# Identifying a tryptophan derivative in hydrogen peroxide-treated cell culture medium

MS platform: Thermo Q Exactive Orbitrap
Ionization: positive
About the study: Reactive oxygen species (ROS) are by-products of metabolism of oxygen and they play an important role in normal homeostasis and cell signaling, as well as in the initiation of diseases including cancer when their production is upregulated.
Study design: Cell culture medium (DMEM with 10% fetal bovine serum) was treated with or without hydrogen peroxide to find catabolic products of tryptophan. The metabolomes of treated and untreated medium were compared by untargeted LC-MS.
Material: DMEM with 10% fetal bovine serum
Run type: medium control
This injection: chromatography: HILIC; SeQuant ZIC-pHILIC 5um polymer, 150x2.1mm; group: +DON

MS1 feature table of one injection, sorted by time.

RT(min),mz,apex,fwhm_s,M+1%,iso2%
0.17,74.108,1.0e5,14,-,-
0.17,74.086,7.3e4,15,-,-
0.17,237.169,6.3e4,9,-,-
0.17,282.190,6.2e4,9,-,-
0.17,230.138,4.9e4,12,-,-
0.17,83.047,4.8e4,13,-,-
0.17,109.076,4.4e4,74,-,-
0.17,103.076,3.8e4,9,-,-
0.17,76.040,3.5e4,45,-,-
0.17,98.060,3.3e4,145,-,-
0.17,90.077,3.1e4,8,-,-
0.17,134.071,2.4e4,13,-,-
0.17,367.135,2.3e4,7,-,-
0.17,129.102,2.3e4,142,-,-
0.17,144.102,2.3e4,11,-,-
0.20,125.082,2.6e5,27,-,-
0.20,124.087,2.5e5,147,-,-
0.20,100.076,1.8e5,22,-,-
0.20,111.056,1.6e5,25,-,-
0.20,151.096,1.1e5,9,-,-
0.20,86.061,1.1e5,142,-,-
0.20,88.113,5.4e4,8,-,-
0.20,610.183,5.2e4,11,-,-
0.20,180.044,4.8e4,21,-,-
0.20,218.153,4.4e4,74,-,-
0.20,181.122,3.5e4,21,-,-
0.20,230.174,3.5e4,16,-,-
0.20,126.077,3.4e4,142,-,-
0.20,116.107,3.4e4,27,-,-
0.20,193.143,3.2e4,13,-,-
0.20,112.076,2.9e4,53,-,-
0.20,252.180,2.9e4,11,-,-
0.20,152.070,2.5e4,13,-,-
0.20,136.076,2.5e4,40,-,-
0.20,137.071,2.4e4,25,-,-
0.20,158.117,2.3e4,18,-,-
0.20,238.164,2.2e4,11,-,-
0.20,453.172,2.1e4,25,-,-
0.20,96.056,2.1e4,11,-,-
0.23,89.071,5.3e4,21,-,-
